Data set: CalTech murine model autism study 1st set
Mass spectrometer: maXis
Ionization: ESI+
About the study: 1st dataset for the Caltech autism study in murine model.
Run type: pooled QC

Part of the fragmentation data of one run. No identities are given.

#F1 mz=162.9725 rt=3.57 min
mz  INTENSITY [%]
84.9586  100
162.9731  56
143.9950  36
107.0679  17
121.1041  12
143.9579  12
133.0225  11
139.0110  11
149.0657  10
131.0036  10
85.9627  10
97.9978  10
129.0592  9
134.0334  9
82.0689  9
98.9832  9
118.0372  8
140.0247  8
142.0289  8
144.9916  8
145.0882  8
86.0531  8
112.0762  8
137.0949  8
133.0837  7
84.9342  7
79.0198  6

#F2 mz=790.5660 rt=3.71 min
mz  INTENSITY [%]
605.5505  100
606.5565  35
604.5362  16
607.5633  15
184.0733  15
341.3050  13
552.9639  12
221.0440  10
354.3020  10
603.5438  10
95.0852  8
656.5168  8
619.1486  7
114.9603  7
212.9980  7
731.7349  7
339.2897  7
438.9525  7
397.0758  7
668.0567  7
284.1454  7
320.9461  7
601.5121  6
728.0220  6
507.3603  6
748.3309  6
362.1552  6
127.0498  6
134.9977  6
300.1835  6
331.1963  6
771.0057  6
123.1204  5
249.2482  5
439.2561  5
493.4972  5

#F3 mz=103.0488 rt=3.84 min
mz  INTENSITY [%]
88.0237  100
79.0176  44
97.0297  25
100.0329  10
88.0030  4

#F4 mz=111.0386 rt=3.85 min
mz  INTENSITY [%]
87.0031  100
99.0129  46
97.0112  35
109.0195  35
96.0060  33
77.9952  29
89.0295  24
97.9894  22
106.0132  19
82.9366  18

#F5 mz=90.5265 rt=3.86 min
mz  INTENSITY [%]
88.0239  100
87.0044  39
79.0173  26

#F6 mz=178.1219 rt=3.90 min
mz  INTENSITY [%]
178.1200  100
101.0027  29
152.9692  16
147.0036  14
134.9504  12
119.0484  10

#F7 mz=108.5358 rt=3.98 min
mz  INTENSITY [%]
87.0016  100
95.0121  73
96.0072  42
79.0194  39
80.0369  39

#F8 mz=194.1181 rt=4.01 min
mz  INTENSITY [%]
194.1150  100
135.0398  18
135.0167  16
170.9927  15
121.0994  15
134.9777  14
169.9460  14
172.9766  14
101.0054  12
176.1564  11
186.0278  10
132.9592  10
177.1135  8

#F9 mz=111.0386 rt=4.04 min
mz  INTENSITY [%]
87.0058  100
96.0087  92
99.0110  43
88.0234  36
97.0099  29
82.9968  27
98.0173  19
106.0353  19
97.9985  16

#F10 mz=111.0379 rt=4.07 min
mz  INTENSITY [%]
87.0040  100
96.0099  68
97.0290  12
90.9381  10
99.0108  10
100.0133  9
77.9996  9
90.0023  9
82.9961  6

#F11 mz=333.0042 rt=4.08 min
mz  INTENSITY [%]
179.0060  100
178.0188  98
284.2881  95
285.2974  93
314.0892  93
281.9799  91
122.0828  86
254.0583  79
214.9147  77
265.9761  77
243.0216  74
247.9829  74
231.9718  72
140.9174  67
194.9912  67
255.9411  67
256.9851  67
212.9912  65
221.9651  65
296.0772  60
255.8582  58
232.9270  56
252.8941  56
268.1207  56
241.1387  51
86.0573  49
237.0070  49
172.1378  47
273.0536  47
277.0453  47
286.8639  47
316.8848  47
147.0470  44
256.9501  44
273.0010  44
294.9385  44

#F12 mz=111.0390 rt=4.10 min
mz  INTENSITY [%]
87.0048  100
99.0132  71
96.0091  62
79.0200  27
86.0209  18
106.0132  14
87.0686  12
100.0255  12
97.0065  12
99.0592  11
90.9458  9
86.9253  8
86.9847  7
98.0083  7
98.0520  7
87.1242  6
97.0267  6

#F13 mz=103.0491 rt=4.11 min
mz  INTENSITY [%]
88.0231  100
97.0285  67
79.0180  31
100.0300  5
79.0411  3

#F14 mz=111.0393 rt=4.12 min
mz  INTENSITY [%]
87.0051  100
96.0107  94
99.0127  50
77.9993  32
109.0181  20
107.0139  19
86.0040  17
106.0155  14
102.0320  13
95.9179  12
97.0278  11

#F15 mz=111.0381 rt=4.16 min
mz  INTENSITY [%]
87.0038  100
96.0104  54
109.0188  35
77.9989  23
106.0125  13
99.0130  12
88.0072  12
88.1058  12
87.0996  10
90.0091  7
107.9504  5

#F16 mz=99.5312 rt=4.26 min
mz  INTENSITY [%]
87.0039  100
79.0201  41
88.0061  36
82.9962  30
96.0098  30

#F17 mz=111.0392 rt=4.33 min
mz  INTENSITY [%]
87.0047  100
96.0101  79
99.0123  67
105.0101  30
90.9509  14
97.0253  14
88.0234  13
97.0050  12
97.8656  10

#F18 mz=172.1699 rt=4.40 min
mz  INTENSITY [%]
172.1695  100
149.9307  18
161.0515  17
150.0142  16
131.0304  14
139.0046  13
81.0653  10
74.9324  7
146.8344  5

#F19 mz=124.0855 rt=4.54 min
mz  INTENSITY [%]
124.0860  100
114.0070  12
117.9306  8
112.0377  7

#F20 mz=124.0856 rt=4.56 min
mz  INTENSITY [%]
124.0874  100
114.9599  9
113.9585  7
79.0573  6

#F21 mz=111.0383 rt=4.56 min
mz  INTENSITY [%]
87.0045  100
96.0102  42
88.0223  40
77.9988  35
87.9838  16
107.0228  16
99.0125  13

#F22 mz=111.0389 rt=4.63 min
mz  INTENSITY [%]
87.0038  100
96.0092  50
99.0130  38
97.0301  19
107.0224  17
105.0117  14
89.0029  14
88.0041  12
108.0175  11
77.9998  11
88.1202  10
98.0197  8
88.0219  7

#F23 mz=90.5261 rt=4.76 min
mz  INTENSITY [%]
88.0229  100
79.5206  13
75.2553  12
79.0171  10
88.7861  4

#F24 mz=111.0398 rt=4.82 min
mz  INTENSITY [%]
96.0097  100
87.0044  99
99.0116  48
77.9970  29
105.0128  29
99.9452  26
108.0212  26
79.0194  25
97.0110  20
100.0297  20
90.9449  10
78.0626  10
78.0196  8

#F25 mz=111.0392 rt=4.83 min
mz  INTENSITY [%]
99.0129  100
87.0045  81
96.0096  49
100.0107  25
79.0220  13
102.0334  13
88.0036  8
77.9929  5

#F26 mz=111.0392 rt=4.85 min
mz  INTENSITY [%]
87.0046  100
96.0089  75
99.0114  54
77.9983  29
97.0256  13
108.0183  11
98.0191  11
99.9362  8
100.1370  6
90.9442  6

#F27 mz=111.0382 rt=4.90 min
mz  INTENSITY [%]
87.0042  100
96.0076  58
99.0136  47
88.0057  21
101.9975  12
95.0292  9
106.0133  9
98.0168  8
105.0146  8
90.9503  7
88.0228  7
99.9452  5

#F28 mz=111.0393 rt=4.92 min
mz  INTENSITY [%]
87.0050  100
96.0094  84
99.0105  74
77.9977  30
80.0068  21
106.0102  19
108.0215  18
105.0137  17
99.9488  12
97.0272  9
105.1256  6

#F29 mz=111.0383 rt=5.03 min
mz  INTENSITY [%]
96.0087  100
99.0122  90
87.0048  77
97.0297  38
88.0013  19
88.0252  18
86.9787  17
97.0132  17
98.0285  13
104.9970  10

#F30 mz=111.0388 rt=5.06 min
mz  INTENSITY [%]
96.0084  100
87.0035  56
99.0111  53
98.0167  14
97.0295  14
87.0585  13
77.9988  11
79.0167  10
88.0011  10
80.9065  10
79.9982  10
90.9482  8
108.9967  6

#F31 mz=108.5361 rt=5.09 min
mz  INTENSITY [%]
98.5129  100
87.0039  37
96.0064  32
97.5124  24
106.5155  23
106.4713  19
79.0258  13
108.5379  12
96.5143  9
81.4980  8
99.5052  5

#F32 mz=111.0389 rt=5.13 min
mz  INTENSITY [%]
96.0084  100
87.0044  64
99.0146  58
78.0006  26
106.0161  15
87.0783  13
109.0187  11
105.0113  9

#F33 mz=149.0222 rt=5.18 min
mz  INTENSITY [%]
149.0209  100
121.0299  16
125.0114  12
122.0341  9
128.0223  8
75.0439  7
124.9753  7
108.0449  5

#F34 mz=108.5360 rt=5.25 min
mz  INTENSITY [%]
87.0044  100
95.0091  89
86.0063  30
98.0150  27

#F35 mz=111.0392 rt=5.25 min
mz  INTENSITY [%]
87.0045  100
96.0106  77
88.0225  29
97.0112  14
106.0178  14
102.9581  13
90.9490  13
109.0217  13
99.9473  10

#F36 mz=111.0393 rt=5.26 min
mz  INTENSITY [%]
87.0037  100
96.0089  32
99.0121  28
88.0248  27
95.9946  16
87.0758  15
91.0058  13
87.9906  12
88.0054  12
97.0317  10

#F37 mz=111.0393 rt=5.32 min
mz  INTENSITY [%]
96.0096  100
87.0051  78
106.0150  45
98.0172  32
97.0279  31
99.0106  26
100.0256  19
94.0141  17
88.0047  15
79.0088  12
100.9904  11
97.0107  9
95.8702  8
99.9509  6

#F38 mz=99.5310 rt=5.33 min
mz  INTENSITY [%]
96.0082  100
87.0036  91
90.9474  35
83.9960  33
82.0149  23
81.9607  14

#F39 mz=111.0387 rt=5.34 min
mz  INTENSITY [%]
96.0097  100
87.0035  75
77.9989  42
88.0208  26
109.0136  22
111.0383  21
105.0140  20
87.9749  19
99.0114  19
106.0103  19
100.0117  17
90.9471  13
88.0404  9
100.1103  9
100.0828  9

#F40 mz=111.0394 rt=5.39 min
mz  INTENSITY [%]
87.0046  100
99.0116  30
96.0103  26
97.0121  15
98.0377  14
87.9810  7
88.0219  6
108.8622  4
